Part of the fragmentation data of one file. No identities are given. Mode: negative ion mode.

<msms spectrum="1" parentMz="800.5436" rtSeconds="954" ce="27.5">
<x>61.988 78.959 152.996 279.233 283.264 293.212</x>
<int>999 242 133 509 512 108</int>
</msms>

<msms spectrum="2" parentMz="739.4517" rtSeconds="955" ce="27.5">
<x>61.988 283.265</x>
<int>999 24</int>
</msms>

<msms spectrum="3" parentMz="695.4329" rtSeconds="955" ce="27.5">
<x>61.988 78.959 197.118 198.122 283.264 284.267</x>
<int>999 229 452 173 318 243</int>
</msms>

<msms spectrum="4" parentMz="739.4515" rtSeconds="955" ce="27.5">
<x>61.988 283.265</x>
<int>999 22</int>
</msms>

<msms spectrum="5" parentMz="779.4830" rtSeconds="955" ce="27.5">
<x>61.988</x>
<int>999</int>
</msms>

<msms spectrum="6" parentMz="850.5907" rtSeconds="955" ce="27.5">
<x>61.988 63.993 78.959 146.966 283.264</x>
<int>999 105 27 82 27</int>
</msms>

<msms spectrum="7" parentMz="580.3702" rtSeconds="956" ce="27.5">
<x>61.988 78.959 152.996 283.264</x>
<int>999 49 35 84</int>
</msms>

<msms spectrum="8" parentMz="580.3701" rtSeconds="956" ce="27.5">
<x>61.988 78.959 283.264</x>
<int>999 26 39</int>
</msms>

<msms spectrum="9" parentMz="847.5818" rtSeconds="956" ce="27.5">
<x>61.988</x>
<int>999</int>
</msms>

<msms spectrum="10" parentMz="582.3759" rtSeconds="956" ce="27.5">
<x>61.988 68.837 78.959 357.279</x>
<int>999 198 289 371</int>
</msms>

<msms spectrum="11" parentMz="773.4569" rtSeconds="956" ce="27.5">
<x>61.988 283.265</x>
<int>999 20</int>
</msms>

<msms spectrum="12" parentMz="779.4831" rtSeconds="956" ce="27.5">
<x>61.988 211.134</x>
<int>999 22</int>
</msms>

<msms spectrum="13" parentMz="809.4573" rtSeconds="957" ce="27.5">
<x>61.988 78.959 122.985 146.966 151.113 152.996 283.264 284.267 303.234 304.236</x>
<int>999 92 49 81 44 52 148 47 58 43</int>
</msms>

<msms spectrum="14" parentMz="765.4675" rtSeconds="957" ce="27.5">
<x>61.988 78.959 135.082 152.996 283.264 303.233</x>
<int>999 57 32 37 100 52</int>
</msms>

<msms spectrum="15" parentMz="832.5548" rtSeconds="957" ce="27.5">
<x>61.988 72.993 78.959 279.233 280.237 283.264 284.268 305.249 306.252</x>
<int>999 371 203 266 190 469 242 461 398</int>
</msms>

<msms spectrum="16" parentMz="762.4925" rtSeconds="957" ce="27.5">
<x>61.988 78.959 99.009 152.996 279.233 283.264 419.258</x>
<int>603 509 91 516 285 999 185</int>
</msms>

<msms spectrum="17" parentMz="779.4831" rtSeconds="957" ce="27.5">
<x>61.988 283.265</x>
<int>999 20</int>
</msms>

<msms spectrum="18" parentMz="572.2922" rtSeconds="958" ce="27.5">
<x>61.988 98.335</x>
<int>999 60</int>
</msms>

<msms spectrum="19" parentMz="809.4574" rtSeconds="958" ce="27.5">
<x>61.988 78.959 122.985 146.966 151.113 152.996 255.232 283.264 304.236</x>
<int>999 88 50 53 47 45 48 151 59</int>
</msms>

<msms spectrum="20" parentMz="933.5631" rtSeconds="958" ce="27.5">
<x>146.966</x>
<int>999</int>
</msms>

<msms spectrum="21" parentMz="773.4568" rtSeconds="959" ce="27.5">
<x>61.988</x>
<int>999</int>
</msms>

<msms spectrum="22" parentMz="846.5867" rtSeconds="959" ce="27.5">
<x>61.988 279.233 283.264</x>
<int>999 48 36</int>
</msms>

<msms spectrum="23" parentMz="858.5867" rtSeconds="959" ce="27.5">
<x>61.988 72.993 146.966 279.233 283.264</x>
<int>656 999 480 54 53</int>
</msms>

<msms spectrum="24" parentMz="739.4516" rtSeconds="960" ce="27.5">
<x>61.988 171.103 283.265</x>
<int>999 20 20</int>
</msms>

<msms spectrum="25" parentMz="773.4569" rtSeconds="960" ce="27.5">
<x>61.988 171.103</x>
<int>999 21</int>
</msms>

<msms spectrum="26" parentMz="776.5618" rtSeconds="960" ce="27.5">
<x>61.988 78.959 152.996 283.267</x>
<int>999 248 135 192</int>
</msms>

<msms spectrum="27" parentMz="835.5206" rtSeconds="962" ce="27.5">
<x>61.988 78.959 283.264 303.233</x>
<int>999 66 67 79</int>
</msms>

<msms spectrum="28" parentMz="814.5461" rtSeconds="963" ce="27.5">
<x>61.988 78.959 152.996 283.264 303.233</x>
<int>999 58 34 91 37</int>
</msms>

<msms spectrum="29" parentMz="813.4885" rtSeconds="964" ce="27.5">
<x>61.988 78.959 283.264 303.233</x>
<int>999 48 23 90</int>
</msms>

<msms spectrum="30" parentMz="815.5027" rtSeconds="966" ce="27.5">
<x>61.988 78.959 283.264</x>
<int>999 38 34</int>
</msms>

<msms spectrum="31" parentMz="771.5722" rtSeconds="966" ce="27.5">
<x>61.988 78.959 152.996 279.233 280.237 283.264 284.267</x>
<int>999 163 106 335 216 248 125</int>
</msms>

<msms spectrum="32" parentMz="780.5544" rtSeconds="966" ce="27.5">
<x>61.988 78.959 283.264 297.280 303.233</x>
<int>999 41 35 91 130</int>
</msms>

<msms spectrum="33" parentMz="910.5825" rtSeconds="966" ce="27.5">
<x>98.335 146.966</x>
<int>684 999</int>
</msms>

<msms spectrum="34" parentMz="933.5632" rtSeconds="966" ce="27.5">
<x>98.336 146.966</x>
<int>23 999</int>
</msms>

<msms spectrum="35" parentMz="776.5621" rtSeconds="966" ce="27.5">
<x>61.988 72.993 78.959 152.996 255.233 283.267 329.248</x>
<int>999 101 301 158 113 235 417</int>
</msms>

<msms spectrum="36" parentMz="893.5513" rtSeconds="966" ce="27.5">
<x>98.336 146.965</x>
<int>625 999</int>
</msms>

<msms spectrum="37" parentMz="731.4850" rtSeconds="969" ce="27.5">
<x>61.988 78.959 152.996 283.264</x>
<int>910 999 612 484</int>
</msms>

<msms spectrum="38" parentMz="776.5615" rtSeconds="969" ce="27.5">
<x>61.988 78.959 283.266 329.248</x>
<int>999 303 208 258</int>
</msms>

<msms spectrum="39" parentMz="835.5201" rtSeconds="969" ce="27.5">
<x>61.988 78.959 283.265</x>
<int>999 40 51</int>
</msms>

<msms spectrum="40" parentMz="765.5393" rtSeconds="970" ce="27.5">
<x>61.988 78.959 152.996 255.233 281.248 283.264 303.233</x>
<int>999 39 21 100 100 49 23</int>
</msms>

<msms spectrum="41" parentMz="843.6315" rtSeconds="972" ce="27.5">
<x>61.988 98.334 146.966</x>
<int>999 31 68</int>
</msms>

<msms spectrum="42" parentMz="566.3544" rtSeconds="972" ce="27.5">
<x>61.988 98.335</x>
<int>999 302</int>
</msms>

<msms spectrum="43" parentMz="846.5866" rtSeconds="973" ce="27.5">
<x>61.988 279.233 283.264</x>
<int>999 28 24</int>
</msms>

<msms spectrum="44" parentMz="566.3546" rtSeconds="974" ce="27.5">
<x>61.988 78.959</x>
<int>999 151</int>
</msms>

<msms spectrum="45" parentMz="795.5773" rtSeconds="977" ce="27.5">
<x>61.988 78.959 140.012 146.966 255.234 283.264 284.268 331.264 332.268</x>
<int>999 45 24 26 20 161 107 155 115</int>
</msms>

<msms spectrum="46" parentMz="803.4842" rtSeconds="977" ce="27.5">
<x>61.988 68.847 78.959 146.966</x>
<int>999 71 53 56</int>
</msms>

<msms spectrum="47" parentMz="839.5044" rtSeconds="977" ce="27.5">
<x>61.988 98.336</x>
<int>999 59</int>
</msms>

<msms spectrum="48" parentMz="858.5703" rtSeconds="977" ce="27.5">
<x>61.988 72.993 146.966 283.263 284.266 332.268</x>
<int>999 512 527 80 47 48</int>
</msms>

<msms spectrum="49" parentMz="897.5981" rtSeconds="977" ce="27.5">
<x>87.009 98.335 112.986 146.966</x>
<int>387 392 830 999</int>
</msms>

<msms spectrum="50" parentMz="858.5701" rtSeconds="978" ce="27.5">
<x>61.988 72.993 78.959 146.966 283.264 331.264</x>
<int>999 440 47 514 97 65</int>
</msms>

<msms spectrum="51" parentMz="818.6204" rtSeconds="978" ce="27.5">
<x>61.988 78.959 98.335</x>
<int>999 22 23</int>
</msms>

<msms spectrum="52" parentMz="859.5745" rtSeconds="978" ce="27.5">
<x>61.988 72.993 146.966 283.264</x>
<int>999 417 406 129</int>
</msms>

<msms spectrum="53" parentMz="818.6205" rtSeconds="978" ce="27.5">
<x>61.988 68.821 78.959 98.334 283.265</x>
<int>999 29 27 20 24</int>
</msms>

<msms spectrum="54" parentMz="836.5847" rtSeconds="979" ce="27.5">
<x>61.988 78.959 146.966 283.264 305.249 331.264</x>
<int>999 37 57 96 39 56</int>
</msms>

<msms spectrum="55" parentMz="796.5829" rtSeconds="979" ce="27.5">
<x>61.988 78.959 146.966 283.264 284.268 285.271 305.248 331.263 332.267 333.270</x>
<int>999 54 59 114 72 31 48 65 88 46</int>
</msms>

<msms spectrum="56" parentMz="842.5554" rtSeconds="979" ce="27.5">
<x>61.988 78.959 129.976 143.071 146.966 152.996 183.103 223.134 283.264</x>
<int>999 215 104 291 218 126 261 96 435</int>
</msms>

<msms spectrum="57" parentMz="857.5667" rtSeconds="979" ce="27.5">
<x>61.988 72.993 78.959 146.966 283.264 287.275 305.247 331.264</x>
<int>999 67 47 313 365 44 61 341</int>
</msms>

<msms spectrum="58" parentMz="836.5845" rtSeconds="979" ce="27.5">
<x>61.988 78.959 146.966 283.264 331.263</x>
<int>999 48 52 92 37</int>
</msms>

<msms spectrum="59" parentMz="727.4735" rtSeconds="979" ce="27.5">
<x>61.988 78.959 152.996 263.165 264.169 279.234 280.236 283.264 284.267</x>
<int>999 113 83 75 59 144 84 245 125</int>
</msms>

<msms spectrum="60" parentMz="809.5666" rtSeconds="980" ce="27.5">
<x>61.988 78.959 146.966 283.263</x>
<int>999 50 114 63</int>
</msms>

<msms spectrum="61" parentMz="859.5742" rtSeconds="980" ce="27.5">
<x>61.988 72.993 146.966 283.263</x>
<int>999 336 337 179</int>
</msms>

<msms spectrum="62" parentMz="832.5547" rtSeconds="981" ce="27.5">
<x>61.988 72.993 283.263</x>
<int>999 171 141</int>
</msms>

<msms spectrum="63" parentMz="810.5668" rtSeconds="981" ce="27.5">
<x>61.988 78.959 112.986 146.966 152.996 283.264 305.249</x>
<int>999 114 49 368 87 235 130</int>
</msms>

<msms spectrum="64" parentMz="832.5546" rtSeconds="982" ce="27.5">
<x>61.988 72.993 78.959 283.265</x>
<int>999 226 128 222</int>
</msms>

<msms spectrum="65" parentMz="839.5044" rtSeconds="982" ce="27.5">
<x>61.988 146.966</x>
<int>999 66</int>
</msms>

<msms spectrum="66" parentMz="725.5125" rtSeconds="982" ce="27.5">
<x>61.988 78.959 143.071 152.996 279.233 283.264 305.249 419.257</x>
<int>999 75 36 92 125 206 41 24</int>
</msms>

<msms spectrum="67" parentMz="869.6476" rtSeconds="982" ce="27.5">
<x>61.988</x>
<int>999</int>
</msms>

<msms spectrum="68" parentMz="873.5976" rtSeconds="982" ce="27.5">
<x>61.988</x>
<int>999</int>
</msms>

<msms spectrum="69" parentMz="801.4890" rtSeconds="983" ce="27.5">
<x>61.988 98.336</x>
<int>999 21</int>
</msms>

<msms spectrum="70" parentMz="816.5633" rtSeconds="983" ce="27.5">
<x>61.988 78.959 146.966 152.996 283.264</x>
<int>999 104 116 74 133</int>
</msms>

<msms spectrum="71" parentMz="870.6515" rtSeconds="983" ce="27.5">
<x>61.988</x>
<int>999</int>
</msms>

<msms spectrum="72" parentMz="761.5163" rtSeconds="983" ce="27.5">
<x>61.988 78.959 98.335 283.266</x>
<int>999 32 36 46</int>
</msms>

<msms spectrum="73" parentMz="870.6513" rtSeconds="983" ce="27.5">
<x>61.988</x>
<int>999</int>
</msms>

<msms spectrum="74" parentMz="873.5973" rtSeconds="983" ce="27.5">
<x>61.988</x>
<int>999</int>
</msms>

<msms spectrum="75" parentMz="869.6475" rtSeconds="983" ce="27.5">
<x>61.988</x>
<int>999</int>
</msms>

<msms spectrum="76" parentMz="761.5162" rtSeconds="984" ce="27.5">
<x>61.988 68.766 78.959 283.264</x>
<int>999 43 49 54</int>
</msms>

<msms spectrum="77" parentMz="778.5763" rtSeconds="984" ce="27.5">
<x>61.988 78.959 255.232 283.264 329.249</x>
<int>999 58 76 58 100</int>
</msms>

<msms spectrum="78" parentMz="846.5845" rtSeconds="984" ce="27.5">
<x>61.988 87.009 112.986 146.966 279.232 283.264 305.251</x>
<int>999 28 28 38 33 47 27</int>
</msms>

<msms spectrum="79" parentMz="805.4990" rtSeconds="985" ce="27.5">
<x>61.988 78.959 146.966 255.234 283.265</x>
<int>999 26 20 29 25</int>
</msms>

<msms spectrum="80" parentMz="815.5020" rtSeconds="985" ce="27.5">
<x>61.988 146.966 303.233</x>
<int>999 70 85</int>
</msms>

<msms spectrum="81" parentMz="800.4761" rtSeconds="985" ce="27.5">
<x>59.014 61.988 78.959 279.233 283.264</x>
<int>60 999 69 60 72</int>
</msms>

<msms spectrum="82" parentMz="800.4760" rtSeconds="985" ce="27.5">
<x>61.988 78.959</x>
<int>999 79</int>
</msms>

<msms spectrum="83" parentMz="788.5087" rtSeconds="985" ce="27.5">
<x>61.988 78.959 146.966 152.996 281.248 283.264 419.257</x>
<int>999 302 178 344 123 631 112</int>
</msms>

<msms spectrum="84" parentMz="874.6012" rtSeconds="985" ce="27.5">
<x>61.988 87.009 88.988 89.024 129.976 146.966</x>
<int>999 65 74 26 33 36</int>
</msms>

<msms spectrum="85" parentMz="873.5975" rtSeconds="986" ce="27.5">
<x>61.988</x>
<int>999</int>
</msms>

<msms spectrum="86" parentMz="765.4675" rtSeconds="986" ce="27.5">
<x>61.988 78.959 255.233 281.249 283.264</x>
<int>999 22 80 80 29</int>
</msms>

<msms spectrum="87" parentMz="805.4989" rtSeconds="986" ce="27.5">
<x>61.988 255.233 283.265</x>
<int>999 31 22</int>
</msms>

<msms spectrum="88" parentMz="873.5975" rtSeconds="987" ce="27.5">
<x>61.988</x>
<int>999</int>
</msms>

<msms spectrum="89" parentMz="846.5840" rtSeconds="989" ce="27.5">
<x>61.988 87.009 146.966 283.265</x>
<int>999 43 42 34</int>
</msms>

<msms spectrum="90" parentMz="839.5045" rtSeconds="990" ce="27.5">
<x>61.988 146.966</x>
<int>999 87</int>
</msms>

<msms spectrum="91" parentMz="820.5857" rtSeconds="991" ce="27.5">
<x>61.988 78.959 146.966 283.264 357.280</x>
<int>999 52 41 112 64</int>
</msms>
